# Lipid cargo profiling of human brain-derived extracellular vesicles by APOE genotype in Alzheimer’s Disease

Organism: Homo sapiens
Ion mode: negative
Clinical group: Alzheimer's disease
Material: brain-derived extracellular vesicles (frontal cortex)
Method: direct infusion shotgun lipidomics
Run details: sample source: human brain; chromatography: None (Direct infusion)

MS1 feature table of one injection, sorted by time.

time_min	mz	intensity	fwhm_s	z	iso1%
3.28	557.321	6.7e4	4	-	-
3.28	793.559	6.5e4	3	-	-
3.29	936.844	8.2e4	13	-	-
3.29	872.569	7.0e4	4	-	-
3.30	812.509	8.5e4	8	-	-
3.30	717.528	8.4e4	8	-	-
3.30	984.828	7.3e4	6	-	-
3.30	593.452	7.0e4	5	-	-
3.30	916.620	8.4e4	14	-	-
3.30	752.559	6.3e4	4	-	-
3.31	782.570	8.4e4	7	-	-
3.33	790.941	7.3e4	5	-	-
3.34	807.538	8.4e4	3	-	-
3.34	654.949	7.9e4	5	-	-
3.35	788.584	8.6e4	5	-	-
3.36	902.936	8.2e4	14	-	-
3.36	975.836	8.1e4	4	-	-
3.36	991.921	8.0e4	5	-	-
3.36	860.533	8.0e4	3	-	-
3.36	870.515	7.9e4	14	-	-
3.37	741.944	8.6e4	10	-	-
3.37	906.660	7.2e4	3	-	-
3.38	656.512	8.6e4	10	-	-
3.38	804.517	8.4e4	5	-	-
3.39	729.528	7.9e4	3	-	-
3.39	745.523	7.9e4	9	-	-
3.40	696.374	7.7e4	6	-	-
3.40	984.828	7.1e4	3	-	-
3.41	627.477	8.7e4	14	-	-
3.42	742.498	8.7e4	3	-	-
3.42	811.570	7.8e4	9	-	-
3.42	937.943	7.8e4	4	-	-
3.43	654.949	8.3e4	9	-	-
3.43	653.493	6.6e4	5	-	-
3.43	741.943	6.1e4	4	-	-
3.44	785.518	7.3e4	7	-	-
3.45	828.541	8.2e4	18	-	-
3.46	693.446	8.7e4	6	-	-
3.46	760.444	7.8e4	6	-	-
3.47	872.641	7.7e4	5	-	-
3.48	593.451	8.0e4	8	-	-
3.48	808.528	7.0e4	5	-	-
3.50	622.373	8.3e4	21	-	-
3.50	854.557	7.2e4	4	-	-
3.50	622.337	6.9e4	4	-	-
3.51	589.498	7.6e4	7	-	-
3.51	700.989	7.4e4	5	-	-
3.51	954.844	7.2e4	3	-	-
3.51	830.595	7.2e4	7	-	-
3.52	991.921	6.8e4	5	-	-
3.52	711.982	6.7e4	3	-	-
3.52	717.528	6.6e4	3	-	-
3.56	729.528	8.0e4	7	-	-
3.57	622.337	6.5e4	5	-	-
3.58	872.567	8.4e4	6	-	-
3.58	916.620	7.8e4	13	-	-
3.58	860.534	6.1e4	4	-	-
3.58	910.940	5.7e4	4	-	-
3.58	627.477	7.0e4	3	-	-
3.58	827.565	6.2e4	4	-	-
3.58	588.331	5.6e4	5	-	-
3.60	793.440	6.4e4	5	-	-
3.60	606.379	5.4e4	7	-	-
3.61	909.641	7.8e4	5	-	-
3.61	801.513	6.5e4	6	-	-
3.61	752.501	6.3e4	2	-	-
3.61	758.507	5.7e4	4	-	-
3.62	846.623	7.9e4	6	-	-
3.62	657.580	6.9e4	5	-	-
3.63	749.513	8.5e4	8	-	-
3.63	870.625	8.0e4	15	-	-
3.63	870.515	7.9e4	10	-	-
3.63	916.522	7.9e4	13	-	-
3.63	866.660	5.7e4	3	-	-
3.64	693.447	8.1e4	4	-	-
3.64	919.840	7.1e4	5	-	-
3.64	700.486	6.8e4	7	-	-
3.65	585.435	6.9e4	7	-	-
3.65	641.949	6.2e4	6	-	-
3.65	558.956	8.7e4	3	-	-
3.66	854.521	8.1e4	5	-	-
3.66	984.828	7.4e4	14	-	-
3.66	678.400	7.4e4	14	-	-
3.66	692.379	7.1e4	3	-	-
3.69	811.570	7.7e4	6	-	-
3.69	782.570	7.4e4	9	-	-
3.69	930.500	6.8e4	4	-	-
3.70	754.576	6.6e4	7	-	-
3.71	795.598	8.7e4	5	-	-
3.71	896.493	8.7e4	24	-	-
3.71	896.567	8.6e4	4	-	-
3.71	763.527	8.5e4	3	-	-
3.71	830.556	8.5e4	10	-	-
3.71	717.528	8.5e4	13	-	-
3.71	860.658	8.4e4	5	-	-
3.71	794.568	8.1e4	6	-	-
3.71	826.562	7.8e4	10	-	-
3.71	846.623	7.5e4	5	-	-
3.71	637.356	6.6e4	5	-	-
3.71	724.502	8.7e4	10	-	-
